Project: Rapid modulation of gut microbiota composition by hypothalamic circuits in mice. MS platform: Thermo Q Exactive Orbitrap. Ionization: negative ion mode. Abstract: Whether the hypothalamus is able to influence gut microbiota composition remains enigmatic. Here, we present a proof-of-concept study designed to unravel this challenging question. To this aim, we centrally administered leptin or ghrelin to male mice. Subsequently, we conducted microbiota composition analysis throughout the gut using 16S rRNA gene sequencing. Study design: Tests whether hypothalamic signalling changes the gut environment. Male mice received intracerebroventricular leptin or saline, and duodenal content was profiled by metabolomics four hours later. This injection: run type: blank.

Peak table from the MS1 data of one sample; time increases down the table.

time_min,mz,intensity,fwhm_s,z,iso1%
27.80,80.9753,1.3e6,186,-,-
27.80,316.9212,4.6e5,212,-,-
27.80,182.9818,2.7e5,67,-,-
27.85,146.9672,1.5e7,128,1,0
27.91,128.0366,2.7e6,51,-,-
28.23,91.0044,1.5e8,19,1,0
28.23,61.9883,9.9e6,22,1,0
28.23,289.9019,2.8e5,192,-,-
28.23,182.9979,2.3e5,58,-,-
28.28,68.9958,7.2e5,45,-,-
28.34,90.9815,2.7e5,42,-,-
28.44,146.9672,1.5e7,71,-,-
28.44,68.9956,7.1e5,13,-,-
28.44,182.9821,3.8e5,58,-,-
28.44,90.9818,2.5e5,26,-,-
28.50,231.9438,1.1e6,212,-,-
28.66,128.0367,2.0e6,26,-,-
28.66,86.0001,1.0e6,99,-,-
28.66,248.9219,8.1e5,164,-,-
28.66,182.9974,2.6e5,51,-,-
28.71,91.0044,1.4e8,32,-,-
28.71,61.9883,1.1e7,35,-,-
28.71,68.9958,8.9e5,22,-,-
28.71,132.9931,6.2e5,180,-,-
28.76,121.9454,1.1e6,147,-,-
28.87,91.0045,1.1e8,13,-,-
28.87,61.9883,1.0e7,19,-,-
28.87,182.9818,3.8e5,58,-,-
28.98,61.9883,1.1e7,29,-,-
29.19,91.0044,1.1e8,39,-,-
29.19,68.9958,8.8e5,29,-,-
29.19,182.9827,3.2e5,35,-,-
29.30,121.9454,1.2e6,42,-,-
29.30,132.9930,6.9e5,35,-,-
29.35,86.0001,1.1e6,42,-,-
29.35,68.9955,7.5e5,16,-,-
29.51,61.9883,1.1e7,19,-,-
29.51,128.0366,1.6e6,94,-,-
29.62,61.9883,1.1e7,90,-,-
29.62,132.8691,6.0e5,26,-,-
29.67,91.0044,9.2e7,13,-,-
29.67,182.9827,3.6e5,26,-,-
29.83,149.9956,4.9e6,145,-,-
29.83,133.0155,6.6e5,135,-,-
29.94,91.0044,8.6e7,36,-,-
30.00,66.0097,3.4e5,151,-,-
30.10,80.9753,1.1e6,65,1,2
30.21,68.9958,9.6e5,19,-,-
30.21,83.0255,4.3e5,132,-,-
30.32,89.0251,1.2e6,48,-,-
30.37,132.9930,7.0e5,32,-,-
30.59,182.9979,3.0e5,110,-,-
30.64,91.0044,8.2e7,26,1,0
30.64,149.9956,5.3e6,48,-,-
30.64,80.9753,1.2e6,32,-,-
30.64,133.0155,7.8e5,65,-,-
30.70,91.0017,6.4e5,55,-,-
30.75,86.0002,1.4e6,19,-,-
30.75,182.9821,4.1e5,68,-,-
30.75,66.0097,4.0e5,35,-,-
30.75,125.9301,2.5e5,152,-,-
30.80,146.9672,8.8e6,26,-,-
30.80,149.9956,5.5e6,29,-,-
30.80,68.9958,1.0e6,35,-,-
30.80,94.9259,5.4e5,193,-,-
31.13,133.0155,7.3e5,13,-,-
31.13,132.8691,7.1e5,81,-,-
31.13,182.9979,3.0e5,52,-,-
31.23,146.9672,8.9e6,16,-,-
31.29,61.9883,9.1e6,35,-,-
31.29,126.9372,1.1e6,469,1,4
31.29,132.9931,7.6e5,45,-,-
31.29,82.9723,4.1e5,26,-,-
31.34,91.0044,8.2e7,48,-,-
31.34,83.0255,4.8e5,61,-,-
31.39,80.9753,1.2e6,39,-,-
31.56,128.0366,1.4e6,48,-,-
31.56,182.9981,3.0e5,35,-,-
31.66,91.0044,8.1e7,45,-,-
31.66,82.9724,4.5e5,19,-,-
31.77,68.9958,9.2e5,16,-,-
31.77,66.0097,4.3e5,48,-,-
31.82,86.0002,1.4e6,23,-,-
31.82,89.0251,1.1e6,77,-,-
31.82,132.8691,8.2e5,19,-,-
31.82,91.0018,6.7e5,61,-,-
31.82,182.9820,4.7e5,74,-,-
31.88,124.9853,7.9e5,187,-,-
31.93,128.0366,1.5e6,29,-,-
31.93,132.9930,6.6e5,19,-,-
32.15,61.9883,9.7e6,94,-,-
32.15,146.9672,9.4e6,16,-,-
32.15,128.0366,1.5e6,13,-,-
32.15,80.9753,1.2e6,45,-,-
32.15,68.9958,9.3e5,39,-,-
32.31,146.9672,9.6e6,23,-,-
32.31,128.0366,1.4e6,36,-,-
32.36,149.9956,5.4e6,29,-,-
32.42,83.0255,4.5e5,23,-,-
32.52,80.9753,1.2e6,29,-,-
32.79,149.9956,5.8e6,20,-,-
